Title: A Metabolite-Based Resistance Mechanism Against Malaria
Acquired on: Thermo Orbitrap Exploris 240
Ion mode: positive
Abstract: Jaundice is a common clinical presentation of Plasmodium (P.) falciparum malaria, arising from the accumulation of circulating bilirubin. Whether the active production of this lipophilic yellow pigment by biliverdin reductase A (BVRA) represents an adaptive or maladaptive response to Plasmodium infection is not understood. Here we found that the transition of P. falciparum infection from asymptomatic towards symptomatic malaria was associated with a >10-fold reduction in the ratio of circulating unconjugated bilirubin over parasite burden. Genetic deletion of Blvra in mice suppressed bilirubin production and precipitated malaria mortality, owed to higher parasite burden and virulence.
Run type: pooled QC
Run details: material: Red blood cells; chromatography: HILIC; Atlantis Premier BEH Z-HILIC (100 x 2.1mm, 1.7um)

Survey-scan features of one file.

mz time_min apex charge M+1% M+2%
851.6615 15.79 5.0e4 - - -
845.7623 15.79 4.9e4 2 133 -
798.3667 15.79 4.4e4 - - -
859.3646 15.79 3.9e4 - - -
844.6064 15.79 3.8e4 - - -
798.7358 15.79 3.7e4 - - -
779.4260 15.81 4.5e5 - - -
857.8686 15.81 2.5e5 - - -
779.3349 15.81 2.3e5 - - -
857.0676 15.81 2.0e5 - - -
714.7251 15.81 2.0e5 - - -
890.5876 15.81 1.9e5 - - -
666.0693 15.81 1.6e5 - - -
714.8086 15.81 1.6e5 - - -
797.2112 15.81 1.5e5 - - -
759.4006 15.81 1.3e5 - - -
759.5017 15.81 9.7e4 - - -
896.4446 15.81 9.6e4 - - -
893.1759 15.81 9.5e4 - - -
651.1143 15.81 9.2e4 - - -
715.0590 15.81 8.7e4 - - -
855.7658 15.81 7.5e4 - - -
769.2407 15.81 6.8e4 - - -
862.7592 15.81 6.1e4 - - -
855.9688 15.81 4.6e4 - - -
799.3164 15.82 1.8e5 - - -
890.8824 15.82 1.8e5 - - -
759.4516 15.82 1.8e5 - - -
843.8335 15.82 1.3e5 - - -
893.2343 15.82 1.3e5 - - -
893.2927 15.82 1.2e5 - - -
841.7219 15.82 1.1e5 1 84 -
892.6473 15.82 8.1e4 - - -
757.6005 15.82 6.6e4 - - -
894.3479 15.82 5.0e4 - - -
841.1659 15.84 2.1e5 2 65 -
797.3169 15.84 1.4e5 1 37 -
797.3694 15.84 1.2e5 - - -
757.2513 15.84 7.7e4 - - -
844.6639 15.84 6.7e4 - - -
96.0442 15.84 4.1e4 - - -
841.2779 15.85 2.8e5 - - -
76.0391 15.85 2.2e5 - - -
846.0634 15.85 8.2e4 - - -
846.8311 15.85 8.0e4 - - -
892.3509 15.85 7.7e4 - - -
846.1639 15.85 7.4e4 - - -
842.5545 15.85 7.1e4 - - -
692.0574 15.85 6.2e4 - - -
855.4722 15.85 5.8e4 - - -
858.2734 15.85 5.7e4 - - -
118.0860 15.87 4.2e5 - - -
893.4117 15.87 1.5e5 - - -
890.4688 15.87 6.4e4 - - -
844.1105 15.87 5.1e4 - - -
723.4773 15.87 4.7e4 - - -
759.1500 15.88 6.2e4 - - -
657.1223 15.88 6.2e4 - - -
892.9397 15.88 4.9e4 - - -
721.1439 15.88 4.2e4 - - -
841.8348 15.88 4.2e4 - - -
841.3333 15.90 2.9e5 - - -
843.6116 15.90 1.7e5 - - -
893.0584 15.90 1.1e5 - - -
844.0000 15.90 7.3e4 - - -
840.6089 15.90 4.1e4 - - -
799.1057 15.92 8.9e4 1 35 -
892.2907 15.92 4.9e4 - - -
846.7186 15.92 4.6e4 - - -
891.5268 15.92 3.9e4 - - -
759.5516 15.93 9.8e4 - - -
799.1585 15.93 8.9e4 - - -
143.9965 15.93 4.7e4 - - -
723.3835 15.93 4.5e4 - - -
894.0539 15.95 5.3e4 - - -
798.4197 15.95 5.3e4 - - -
759.4011 15.96 1.2e5 - - -
889.8208 15.96 4.9e4 - - -
842.3869 15.96 4.1e4 - - -
843.4435 15.98 9.6e4 - - -
849.1009 15.98 3.9e4 - - -
125.1071 15.98 3.7e4 - - -
841.1108 15.99 2.1e5 - - -
844.1657 15.99 4.4e4 - - -
846.2650 15.99 3.7e4 - - -
723.1442 16.01 4.4e4 - - -
141.9933 16.02 4.2e4 - - -
797.4754 16.02 4.0e4 - - -
194.1171 16.04 3.7e5 - - -
842.8329 16.04 7.1e4 - - -
759.7025 16.04 6.7e4 - - -
757.4516 16.04 6.5e4 - - -
842.6090 16.04 5.0e4 - - -
843.0550 16.04 4.6e4 - - -
844.0560 16.06 6.8e4 - - -
798.6842 16.06 4.0e4 - - -
394.0310 16.06 3.7e4 - - -
412.9926 16.06 3.7e4 - - -
378.0571 16.07 1.4e5 - - -
759.6016 16.07 9.9e4 - - -
757.1009 16.07 8.2e4 - - -
400.0389 16.07 4.0e4 - - -
723.2878 16.09 6.3e4 - - -
757.5018 16.09 5.6e4 - - -
863.0601 16.09 5.5e4 - - -
846.9407 16.09 5.4e4 - - -
721.2403 16.09 4.4e4 - - -
892.9987 16.10 8.0e4 - - -
798.1043 16.10 5.8e4 - - -
799.5277 16.12 9.3e4 - - -
802.1025 16.12 5.1e4 - - -
832.4121 16.12 4.3e4 - - -
272.2329 16.12 3.7e4 - - -
798.3159 16.13 4.2e4 - - -
556.1368 16.13 3.8e4 - - -
159.1489 16.13 3.7e4 - - -
186.9806 16.15 2.4e5 - - -
890.6465 16.15 2.3e5 - - -
797.2642 16.15 1.2e5 - - -
759.2005 16.15 7.3e4 - - -
893.9941 16.15 4.4e4 - - -
723.3826 16.15 3.9e4 - - -
842.6652 16.15 3.7e4 - - -
799.3693 16.17 1.7e5 - - -
844.3299 16.17 4.7e4 - - -
844.4393 16.17 4.0e4 - - -
894.1129 16.17 3.7e4 - - -
723.1435 16.18 5.9e4 - - -
842.6079 16.18 3.8e4 - - -
841.5003 16.20 1.8e5 - - -
893.1765 16.20 1.0e5 - - -
723.2394 16.20 6.4e4 - - -
796.7893 16.20 5.7e4 - - -
842.7223 16.20 5.7e4 - - -
896.5241 16.20 5.2e4 - - -
844.1639 16.20 4.7e4 3 86 -
832.3429 16.20 4.7e4 - - -
800.3132 16.20 4.2e4 - - -
757.3511 16.21 1.1e5 - - -
714.8922 16.21 8.9e4 - - -
890.4101 16.21 7.8e4 - - -
798.4741 16.21 7.2e4 - - -
714.4746 16.21 7.1e4 - - -
842.8873 16.21 5.7e4 - - -
800.0491 16.21 5.3e4 - - -
846.8856 16.21 4.7e4 - - -
847.1643 16.21 3.8e4 - - -
759.4017 16.23 1.1e5 - - -
797.4222 16.23 8.2e4 - - -
845.7193 16.23 6.3e4 - - -
784.5106 16.23 5.8e4 - - -
759.1509 16.23 5.7e4 2 97 -
844.5526 16.23 5.5e4 - - -
721.3355 16.23 4.4e4 - - -
892.2937 16.24 8.5e4 - - -
798.2604 16.24 4.0e4 - - -
322.2582 16.24 3.6e4 - - -
863.2604 16.26 4.5e4 - - -
840.2765 16.26 3.8e4 - - -
843.6671 16.27 1.6e5 1 25 -
799.6850 16.27 8.2e4 - - -
844.1100 16.27 4.4e4 - - -
799.7887 16.27 3.9e4 - - -
796.8951 16.29 1.1e5 - - -
840.9434 16.29 5.0e4 - - -
112.0948 16.29 3.6e4 - - -
759.4520 16.30 1.3e5 - - -
890.4697 16.30 7.9e4 - - -
896.2908 16.30 7.2e4 - - -
893.1174 16.30 7.1e4 - - -
843.7230 16.32 1.5e5 - - -
757.3013 16.32 1.3e5 - - -
893.6452 16.32 5.0e4 - - -
893.5877 16.32 4.7e4 - - -
845.7661 16.32 4.7e4 - - -
799.8919 16.32 3.9e4 - - -
780.1552 16.32 3.8e4 - - -
891.6451 16.32 3.7e4 - - -
890.5282 16.34 1.4e5 - - -
759.2510 16.34 9.6e4 - - -
273.2533 16.34 5.5e4 - - -
893.5300 16.34 4.9e4 - - -
842.2210 16.34 4.8e4 - - -
723.3839 16.34 4.8e4 - - -
185.9883 16.34 4.6e4 - - -
845.2204 16.34 4.0e4 - - -
798.6321 16.34 4.0e4 - - -
800.2618 16.35 6.4e4 - - -
845.8634 16.35 5.8e4 - - -
844.2749 16.35 4.4e4 3 187 -
799.4752 16.37 1.4e5 - - -
757.1509 16.37 9.3e4 - - -
889.9394 16.37 7.3e4 - - -
233.6419 16.37 4.2e4 - - -
217.1907 16.37 3.7e4 - - -
843.6117 16.38 1.5e5 1 55 -
843.8336 16.38 1.2e5 - - -
796.8420 16.38 7.9e4 - - -
798.2108 16.38 5.5e4 - - -
796.3677 16.38 4.4e4 - - -
759.9986 16.38 4.1e4 - - -
759.3012 16.40 9.7e4 - - -
799.5802 16.40 8.8e4 - - -
846.1093 16.40 6.3e4 - - -
846.6637 16.40 6.3e4 - - -
858.0695 16.40 5.2e4 - - -
196.1540 16.40 3.8e4 - - -
799.1590 16.41 1.3e5 - - -
757.2510 16.41 9.6e4 - - -
723.2877 16.41 5.8e4 - - -
723.2399 16.41 4.8e4 - - -
796.2597 16.41 4.8e4 - - -
841.9444 16.41 4.1e4 - - -
841.1110 16.43 1.8e5 - - -
797.1587 16.43 1.7e5 - - -
796.9475 16.43 1.6e5 - - -
893.2348 16.43 1.2e5 1 40 -
428.0360 16.43 9.1e4 - - -
844.0562 16.43 8.5e4 3 81 -
802.1549 16.43 7.4e4 - - -
759.6517 16.43 6.7e4 - - -
891.5260 16.43 5.9e4 - - -
894.1726 16.43 5.1e4 - - -
858.1704 16.43 4.6e4 - - -
840.4991 16.43 4.3e4 - - -
893.4120 16.45 9.7e4 - - -
842.9428 16.45 5.9e4 - - -
863.1602 16.45 5.4e4 - - -
226.0117 16.45 3.9e4 - - -
364.3415 16.45 3.6e4 - - -
74.0973 16.46 1.3e5 - - -
892.9407 16.46 3.9e4 - - -
797.3697 16.48 7.7e4 - - -
846.7746 16.48 6.8e4 - - -
840.9992 16.48 6.3e4 - - -
723.3351 16.48 6.1e4 - - -
846.8312 16.48 5.4e4 - - -
891.1768 16.48 5.4e4 - - -
842.9995 16.48 5.2e4 3 91 -
845.4414 16.48 5.1e4 - - -
832.2715 16.48 4.8e4 - - -
840.4426 16.48 4.7e4 - - -
892.8800 16.48 4.5e4 - - -
844.8316 16.48 4.2e4 - - -
842.1668 16.48 4.1e4 - - -
283.1747 16.48 3.8e4 - - -
757.4507 16.49 8.3e4 - - -
841.7780 16.49 8.1e4 1 76 -
162.9671 16.49 6.5e4 - - -
798.5779 16.49 5.7e4 - - -
846.8850 16.49 5.3e4 - - -
832.4859 16.49 4.6e4 - - -
799.7367 16.49 4.4e4 - - -
131.1621 16.49 3.8e4 - - -
841.0551 16.51 1.0e5 - - -
800.5777 16.51 4.5e4 - - -
841.2224 16.52 2.1e5 1 24 -
759.3516 16.52 2.0e5 - - -
890.9995 16.52 1.4e5 - - -
714.8921 16.52 1.1e5 - - -
841.6120 16.52 1.1e5 - - -
757.0500 16.52 7.4e4 - - -
798.1577 16.52 6.5e4 - - -
802.3650 16.52 5.9e4 - - -
891.5869 16.52 5.5e4 - - -
723.1919 16.52 5.1e4 - - -
758.7507 16.52 4.9e4 - - -
896.5240 16.52 4.3e4 - - -
848.2761 16.52 3.9e4 - - -
840.9420 16.52 3.7e4 - - -
890.7646 16.54 1.8e5 - - -
832.4132 16.54 4.3e4 - - -
889.8217 16.54 4.3e4 - - -
797.9987 16.54 4.1e4 - - -
893.5871 16.55 7.5e4 - - -
890.4083 16.55 6.4e4 - - -
757.1009 16.55 5.8e4 - - -
842.4433 16.55 5.7e4 - - -
723.1446 16.55 4.9e4 - - -
840.3300 16.55 4.7e4 - - -
894.5252 16.55 4.7e4 - - -
800.4719 16.55 4.6e4 - - -
845.5517 16.55 4.1e4 - - -
74.0971 16.57 1.4e5 - - -
779.2441 16.57 9.6e4 - - -
841.6675 16.57 8.8e4 - - -
798.3143 16.57 8.6e4 - - -
757.5026 16.57 4.7e4 - - -
780.1543 16.57 4.7e4 - - -
800.3675 16.57 4.6e4 - - -
74.0979 16.57 4.4e4 - - -
892.6434 16.57 4.4e4 - - -
798.3668 16.57 3.9e4 - - -
797.0006 16.58 2.0e5 - - -
757.4003 16.58 1.1e5 - - -
714.4744 16.58 6.9e4 - - -
758.5501 16.58 4.6e4 - - -
844.4947 16.58 4.5e4 - - -
182.9848 16.58 3.7e4 - - -
843.3878 16.60 8.1e4 - - -
798.2628 16.60 8.0e4 - - -
760.5509 16.60 6.5e4 - - -
892.1755 16.60 5.7e4 - - -
841.8336 16.60 3.9e4 - - -
781.8794 16.62 6.4e4 - - -
891.0585 16.62 6.0e4 - - -
798.4199 16.63 1.2e5 - - -
757.2006 16.63 9.3e4 - - -
844.6654 16.63 3.8e4 - - -
842.3312 16.65 9.2e4 2 75 -
781.7876 16.66 1.1e5 - - -
846.1638 16.66 9.1e4 - - -
891.9980 16.66 8.5e4 - - -
862.0627 16.66 8.0e4 - - -
800.6298 16.66 7.6e4 - - -
723.4292 16.66 7.6e4 - - -
723.3811 16.66 7.1e4 - - -
843.1106 16.66 6.6e4 - - -
803.4710 16.66 6.0e4 - - -
239.9663 16.66 5.8e4 - - -
800.6835 16.66 5.3e4 - - -
800.1564 16.66 4.9e4 - - -
846.9949 16.66 4.3e4 - - -
803.2580 16.66 4.1e4 - - -
842.5537 16.68 1.6e5 - - -
859.6658 16.68 1.3e5 - - -
861.8619 16.68 1.2e5 - - -
781.4238 16.68 8.0e4 - - -
283.0258 16.68 7.2e4 - - -
892.0559 16.68 6.9e4 - - -
844.8326 16.68 6.9e4 - - -
859.3647 16.68 6.8e4 - - -
783.6938 16.68 6.5e4 - - -
891.9392 16.68 6.4e4 - - -
895.4073 16.68 5.6e4 - - -
203.0063 16.68 4.9e4 - - -
845.7656 16.68 4.8e4 - - -
94.0449 16.69 2.3e5 - - -
423.9543 16.69 2.0e5 - - -
309.9740 16.69 1.8e5 1 34 36
123.0401 16.69 1.6e5 - - -
111.0093 16.69 1.4e5 - - -
378.9954 16.69 1.3e5 1 36 48
299.9632 16.69 1.3e5 - - -
203.2227 16.69 1.1e5 - - -
859.5650 16.69 1.1e5 - - -
424.9552 16.69 1.0e5 - - -
425.9513 16.69 1.0e5 1 42 -
800.2617 16.69 9.8e4 1 57 -
82.5369 16.69 9.6e4 - - -
73.5317 16.69 8.3e4 - - -
187.0561 16.69 7.6e4 - - -
537.9345 16.69 7.6e4 - - -
269.0103 16.69 7.2e4 - - -
845.0522 16.69 6.9e4 - - -
168.0503 16.69 6.8e4 - - -
410.9226 16.69 6.7e4 - - -
496.9078 16.69 6.7e4 - - -
451.9491 16.69 6.0e4 - - -
298.9655 16.69 5.4e4 - - -
891.8806 16.69 5.2e4 - - -
272.9412 16.69 4.8e4 - - -
498.9048 16.69 4.4e4 - - -
280.9928 16.69 4.3e4 - - -
241.9993 16.71 4.4e5 1 23 28
223.9886 16.71 3.8e5 1 26 29
192.0615 16.71 3.2e5 1 13 14
337.9689 16.71 2.7e5 1 33 37
170.0463 16.71 2.2e5 - - -
146.0297 16.71 1.8e5 - - -
716.6395 16.71 1.0e5 - - -
842.6649 16.71 9.5e4 - - -
783.7853 16.71 8.3e4 - - -
842.7213 16.71 8.3e4 - - -
151.0308 16.71 8.1e4 - - -
114.0034 16.71 7.9e4 - - -
862.1635 16.71 6.4e4 - - -
356.9802 16.71 5.4e4 - - -
254.9865 16.71 5.1e4 - - -
892.2325 16.71 5.0e4 - - -
497.9088 16.71 5.0e4 - - -
539.9316 16.71 5.0e4 - - -
538.9354 16.71 4.9e4 - - -
855.0543 16.71 4.8e4 - - -
856.9683 16.71 4.7e4 - - -
173.0404 16.71 3.7e4 - - -
146.1650 16.72 1.5e5 - - -
781.6068 16.72 1.4e5 - - -
842.4973 16.72 1.4e5 - - -
859.4648 16.72 1.2e5 2 72 -
152.0322 16.72 9.7e4 - - -
859.7652 16.72 9.7e4 - - -
757.2519 16.72 9.7e4 - - -
355.9795 16.72 9.2e4 - - -
893.2940 16.72 8.1e4 - - -
893.5278 16.72 7.7e4 - - -
783.6030 16.72 7.7e4 - - -
893.6456 16.72 7.3e4 - - -
842.2777 16.72 5.8e4 3 155 -
842.8881 16.72 5.8e4 - - -
